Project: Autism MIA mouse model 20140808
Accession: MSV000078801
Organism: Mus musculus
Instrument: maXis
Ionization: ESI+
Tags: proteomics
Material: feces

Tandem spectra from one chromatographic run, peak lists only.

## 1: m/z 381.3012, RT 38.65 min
abundant: 381.297
less abundant: 121.101 122.105 135.124 149.132 163.148 171.063 177.158 185.081 190.160 196.809 213.132 215.190 216.180 220.183 233.195 235.131 235.250 296.107 311.276 314.156 340.378 365.322 365.356 368.287 378.244 378.325 379.204

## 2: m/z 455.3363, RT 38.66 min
abundant: 135.115 175.147 221.190 254.025 258.187 339.164 413.265 441.395 452.259 453.234 453.299 453.338 453.353 453.366 453.432
less abundant: 120.962 149.098 165.090 187.040 188.093 202.121 203.133 243.137 254.843 275.138 309.217 337.252 345.160

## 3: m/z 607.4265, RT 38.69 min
abundant: 604.439 605.428 607.423
less abundant: 109.120 151.040 202.180 217.044 220.148 229.094 243.121 255.886 307.141 364.197 421.254 439.773 467.261 467.377 545.316 547.022 561.293 570.327 577.439 586.418 590.345 590.470 604.348 605.357 605.492

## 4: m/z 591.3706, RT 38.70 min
abundant: 576.438 589.399 591.364
less abundant: 164.116 173.114 202.122 216.069 218.148 245.179 247.095 264.255 279.160 285.172 293.264 299.298 301.110 375.265 385.320 420.364 463.323 479.869 491.329 491.367 537.497 571.353 577.459 588.438 589.333

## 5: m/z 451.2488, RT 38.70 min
abundant: 451.246
less abundant: 77.097 114.997 115.033 123.046 140.144 152.141 174.151 187.036 188.045 190.076 217.143 232.116 239.059 250.249 258.187 290.838 341.300 358.727 367.876 374.318 386.214 401.222 432.350 438.267 449.279 449.333 449.677

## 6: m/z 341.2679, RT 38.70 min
abundant: 341.268
less abundant: 131.082 150.957 215.173 229.187 247.783 293.206 311.280 322.279 322.922 323.165 324.041 325.213 339.229 339.300

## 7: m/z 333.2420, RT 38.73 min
abundant: 109.099 120.086 136.076 145.097 240.262 241.262 264.131 276.157 290.935 302.938 321.743 331.146 331.227
less abundant: 155.145 217.169 304.282 314.269

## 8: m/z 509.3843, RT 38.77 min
abundant: 279.232 507.333 509.380
less abundant: 95.085 104.105 107.090 109.102 125.001 138.057 145.102 148.114 159.975 173.067 184.075 186.122 196.130 213.165 217.108 220.104 240.050 262.222 283.195 334.141 339.298 398.237 473.368 474.366 507.802

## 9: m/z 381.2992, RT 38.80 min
abundant: 95.092 119.086 131.087 135.080 135.117 139.070 157.009 158.067 159.109 160.119 177.171 181.796 184.070 193.084 207.183 211.114 274.910 295.152 309.217 322.351 345.663 352.222 365.317 366.192 369.735 378.817 379.157 379.277

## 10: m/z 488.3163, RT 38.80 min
abundant: 445.268 488.310
less abundant: 107.092 110.101 120.966 137.062 151.035 151.091 165.070 168.065 175.105 207.195 210.222 230.106 242.156 259.137 272.197 279.060 280.164 325.181 373.150 408.359 427.364 455.226 467.337 468.400 469.331 485.367

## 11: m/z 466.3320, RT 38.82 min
abundant: 466.327
less abundant: 123.039 142.023 166.081 167.094 167.884 188.037 192.107 204.177 216.140 217.192 280.943 289.209 294.313 295.322 312.321 313.332 367.267 419.145 422.278 425.290 430.295 447.275 448.317 451.345 463.281 464.295 464.316

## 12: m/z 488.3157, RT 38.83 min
abundant: 445.266 488.315
less abundant: 76.035 133.116 145.999 153.099 158.998 163.078 165.088 176.991 205.046 222.057 309.203 321.180 331.257 331.753 389.213 405.435 421.356 427.323 429.285 438.214 443.353 445.310 445.423 446.298 471.278 474.292

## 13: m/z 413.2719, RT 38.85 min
abundant: 188.102 413.268
less abundant: 113.058 149.130 174.093 186.132 189.010 190.124 203.123 214.758 216.136 228.138 244.973 267.213 300.233 301.139 302.147 302.239 315.154 338.176 351.229 379.273 396.254 397.270 410.263 410.296 411.263 411.364

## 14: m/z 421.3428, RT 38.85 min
abundant: 92.969 123.043 127.034 171.097 173.124 187.113 188.097 198.097 212.126 215.189 218.119 268.095 269.213 316.136 323.100 342.199 352.191 361.250 374.002 393.883 401.329 406.251 419.273
less abundant: 109.102 173.063 222.081 351.304 355.254

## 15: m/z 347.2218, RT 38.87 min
abundant: 286.166 326.311 329.206 345.194 345.242 347.223
less abundant: 122.152 169.079 173.132 188.107 205.087 216.800 217.134 234.119 345.289
low abundance: 151.005 330.324

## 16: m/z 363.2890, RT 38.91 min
abundant: 361.235 363.287
less abundant: 119.086 133.089 135.081 158.969 173.109 195.051 214.069 238.098 256.096 269.139 282.025 286.137 288.169 289.149 290.144 290.930 297.224 304.151 336.035 344.186 361.153 361.188 361.373 361.380
low abundance: 326.265

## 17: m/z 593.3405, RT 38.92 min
abundant: 180.101 301.157 302.159 455.336 576.451 593.342
less abundant: 117.130 257.167 295.132 305.185 352.190 354.301 392.238 422.190 456.347 457.364 494.308 554.348 576.579 577.449 590.454 590.508 590.896 591.080 591.317 591.390 591.445 591.487

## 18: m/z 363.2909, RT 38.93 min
abundant: 113.054 132.063 148.115 167.064 190.087 197.849 211.132 224.102 226.124 226.950 273.117 275.858 278.072 286.111 297.112 297.187 299.196 305.169 306.177 343.272 344.249 344.279 347.126 349.274 361.231 361.267 361.299 361.429

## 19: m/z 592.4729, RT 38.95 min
abundant: 180.101 301.154 455.333 576.436
less abundant: 137.075 149.133 159.124 175.137 177.119 181.107 219.099 243.290 252.128 277.943 279.220 302.154 368.117 505.359 574.417 577.447 578.443 589.313 589.450 590.372 590.390 590.465 590.481 592.476

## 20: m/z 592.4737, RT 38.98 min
abundant: 180.104 301.154 576.437 592.469
less abundant: 97.100 134.061 202.122 203.128 277.234 290.279 302.158 303.161 305.183 403.295 422.250 448.258 455.337 549.569 564.114 576.050 577.433 589.384 589.440 589.471 590.096 590.460 590.860 590.892

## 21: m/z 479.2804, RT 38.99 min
abundant: 258.181 354.209 477.315 479.274
less abundant: 116.068 142.948 151.081 159.091 186.114 204.098 204.150 205.111 229.190 260.195 260.240 268.168 269.175 322.223 355.213 388.167 389.179 389.304 390.188 431.358 439.307 463.460 465.208 477.247

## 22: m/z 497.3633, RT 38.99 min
abundant: 160.071 165.134 166.089 167.060 202.010 254.095 254.152 466.297 484.296 495.309 497.360
less abundant: 125.059 126.091 134.079 179.999 183.085 216.991 294.174 337.275 359.221 366.181 395.256 405.356 427.682 430.375 431.358 477.312 493.185

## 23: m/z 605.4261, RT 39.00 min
abundant: 605.425
less abundant: 107.086 128.061 153.060 164.012 184.074 193.173 216.140 238.931 262.242 265.135 269.093 343.202 347.170 367.251 377.214 436.340 447.299 465.106 465.264 478.281 527.810 545.391 592.443 601.514 602.420 603.345 603.420

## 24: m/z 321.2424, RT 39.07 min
abundant: 169.918 245.164 319.216 321.239
less abundant: 195.076 202.092 209.025 223.129 229.073 258.136 259.054 273.080 276.052 285.216 299.928 314.957 319.082 319.141 319.256 319.735

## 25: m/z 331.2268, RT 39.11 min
abundant: 331.224
less abundant: 91.048 154.008 160.096 167.105 183.028 228.002 238.899 276.822 329.169 329.242
low abundance: 82.080 203.791 213.077 217.019 240.272 242.799 244.298 255.189 264.836 313.272 314.092 328.949 329.197

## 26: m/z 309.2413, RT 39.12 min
abundant: 309.242
less abundant: 109.070 112.971 114.977 154.090 159.118 161.053 166.170 180.105 192.965 204.052 205.144 221.163 245.225 259.201 277.216 278.213 280.190 290.142 291.234 292.188 293.253 293.287 294.163 306.816 307.201 307.241 307.272

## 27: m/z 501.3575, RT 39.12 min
abundant: 116.070 499.372 501.355
less abundant: 133.109 137.060 145.071 163.073 164.111 177.096 188.115 189.120 193.086 218.152 275.192 288.175 343.234 375.283 387.325 389.322 422.310 430.390 459.375 484.301 488.325 497.804 498.305 498.372 498.405

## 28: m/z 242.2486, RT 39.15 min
abundant: 240.156 242.250
less abundant: 78.932 133.077 150.946 150.973 172.183 176.938 192.021 215.017 223.131 237.821
low abundance: 125.912

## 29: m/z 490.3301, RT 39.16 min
abundant: 445.264 487.323 487.372 488.315 490.325
less abundant: 105.066 107.088 144.079 145.996 176.993 190.048 218.152 231.211 253.072 258.181 272.086 278.307 295.068 303.821 389.189 423.443 428.273 429.272 447.287 448.293 448.543 457.384 470.390

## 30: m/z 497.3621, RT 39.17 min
abundant: 495.310 497.361
less abundant: 121.095 127.034 167.068 217.147 218.120 218.149 247.138 294.167 318.364 323.118 343.186 359.178 364.272 381.698 397.266 427.352 431.344 451.441 463.348 480.273 480.448 481.279 484.304 494.271 494.323 495.552

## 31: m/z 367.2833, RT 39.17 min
abundant: 367.285
less abundant: 46.027 67.967 111.094 150.134 161.010 162.130 164.073 166.124 175.142 192.231 202.117 219.066 229.027 231.214 307.262 309.214 323.311 324.145 324.316 336.136 347.306 349.191 350.165 363.950 365.198
low abundance: 314.872 363.813

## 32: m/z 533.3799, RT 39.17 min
abundant: 397.380 473.316 473.369 473.384 530.377 531.344 531.386 533.381
less abundant: 106.070 125.099 165.080 175.118 177.002 195.142 211.068 217.198 224.178 257.006 308.131 414.360 420.270 446.321 473.286 474.306 476.568 484.479 530.264 530.480

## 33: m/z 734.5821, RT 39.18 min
abundant: 184.075 272.256 282.277 572.526 573.536
less abundant: 125.105 185.078 186.075 198.123 237.114 253.279 264.268 300.293 317.701 345.215 401.352 439.222 454.382 462.343 537.519 554.516 575.356 596.068 720.432 731.480 731.568 732.463 732.534

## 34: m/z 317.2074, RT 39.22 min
abundant: 317.203
less abundant: 143.083 161.152 188.102 218.993 262.165 272.129 273.031 314.234 315.151 315.236 315.296

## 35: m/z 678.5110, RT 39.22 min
abundant: 159.119 234.138 267.305 283.138 287.255 317.206 327.300 341.237 382.308 383.274 392.311 465.255 481.399 522.469 534.321 537.484 538.490 561.401 603.231 603.348 659.436 662.466 675.444 675.487 676.361 676.460 676.504 676.535

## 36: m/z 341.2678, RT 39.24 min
abundant: 339.171 341.265
less abundant: 149.094 170.196 193.200 195.137 203.176 228.099 230.109 238.906 254.139 286.251 289.250 291.052 295.154 303.233 305.248 331.088 339.192 339.237 339.333

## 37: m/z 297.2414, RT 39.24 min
abundant: 295.213 297.241
less abundant: 124.082 137.089 148.979 195.137 199.009 235.034 245.145 272.096 275.056 278.244 282.235 283.181 284.139 293.152
low abundance: 138.097

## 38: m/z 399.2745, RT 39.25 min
abundant: 145.129 173.132 188.115 200.107 202.117 205.116 227.160 229.169 241.155 250.023 260.159 269.044 311.186 321.138 322.272 341.245 367.194 370.252 373.197 379.316 383.184 383.334 385.348 387.212 397.227 397.290 397.326 397.365

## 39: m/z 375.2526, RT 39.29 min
abundant: 75.928 103.055 116.986 121.063 123.046 123.956 129.066 133.050 143.104 149.062 173.127 179.873 180.111 201.126 220.957 232.165 235.192 251.146 258.184 273.179 286.143 294.034 309.240 343.216 357.293 367.800 373.213 375.249

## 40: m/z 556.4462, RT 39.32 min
abundant: 95.082 120.088 132.090 133.089 166.051 203.136 218.115 254.161 264.274 292.185 328.300 405.227 487.310 526.337 539.406 542.342 543.364 544.375 554.351 554.899 556.439
less abundant: 199.149 270.118 281.137 362.109 461.185 536.307 541.407

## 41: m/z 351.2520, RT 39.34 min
abundant: 191.149 349.179 349.230 351.249
less abundant: 109.077 137.131 147.114 163.175 177.166 184.074 190.169 193.159 271.253 295.270 311.287 313.251 334.214 335.298 349.260
low abundance: 144.134

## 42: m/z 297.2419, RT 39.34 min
abundant: 297.237
less abundant: 95.082 147.030 147.083 149.135 152.114 159.121 165.121 181.153 213.141 226.956 229.036 237.123 239.139 245.232 251.152 265.209 280.257 280.764 281.043 294.273 295.110
low abundance: 183.823 283.027

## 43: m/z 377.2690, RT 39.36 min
abundant: 123.081 129.071 138.914 154.063 158.966 187.097 197.122 207.092 243.200 268.129 277.204 287.241 304.123 307.203 316.162 316.307 318.195 332.218 332.247 333.197 334.316 347.257 348.208 366.128 374.280 375.250 375.280 377.264

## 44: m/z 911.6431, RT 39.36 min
abundant: 455.315 456.329 479.310 911.654
less abundant: 147.114 175.150 203.139 234.927 339.231 379.926 439.325 457.326 459.344 477.329 480.317 482.302 485.321 497.331 872.934 878.719 892.482 908.581 908.621 909.265 909.571 909.615 909.986 911.634

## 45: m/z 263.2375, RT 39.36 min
abundant: 261.131 261.164
less abundant: 224.816 237.130 242.036 245.217 247.101

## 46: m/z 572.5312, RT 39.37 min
abundant: 99.906 114.101 132.125 161.132 208.129 220.145 221.075 223.138 223.174 227.196 229.115 237.154 249.140 267.205 283.114 333.727 445.405 446.411 464.372 501.291 502.301 531.305 554.385 557.366 560.340 569.454 570.435 572.526

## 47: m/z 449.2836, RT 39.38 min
abundant: 401.221 431.269 449.280
less abundant: 188.105 216.136 347.172 361.195 373.185 386.233 387.204 402.228 415.243 432.275 433.247 446.330 447.294
low abundance: 202.125 214.121 216.107 317.170 333.166 359.180 374.200 375.210 388.210 388.277 434.249 447.386

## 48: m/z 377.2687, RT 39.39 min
abundant: 377.265
less abundant: 375.252
low abundance: 45.947 119.016 143.102 151.045 168.158 171.061 177.058 200.115 201.073 231.974 250.139 253.199 269.292 284.837 287.275 312.158 312.236 314.167 314.203 324.328 357.297 360.092 363.219 363.303 375.288 375.371

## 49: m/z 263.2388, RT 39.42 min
abundant: 95.082 123.083 137.113 139.106 150.976 151.152 152.112 163.150 246.233 251.156 261.132 263.241
less abundant: 120.931 248.159

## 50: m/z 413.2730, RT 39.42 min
abundant: 411.308 413.271
less abundant: 91.056 109.104 121.115 149.147 163.114 174.091 175.116 175.139 179.138 203.185 261.213 265.226 271.149 271.185 282.148 313.150 313.238 319.260 326.143 338.338 340.195 382.290 393.352 396.253 410.746 411.140

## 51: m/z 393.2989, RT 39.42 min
abundant: 123.040 163.074 165.077 221.070 373.306 376.283 391.277 391.306 391.337 393.299
less abundant: 125.097 149.060 154.172 178.126 212.144 223.159 239.180 278.131 285.119 289.277 293.203 307.911 322.176 326.254 335.240 374.323 390.286 391.221
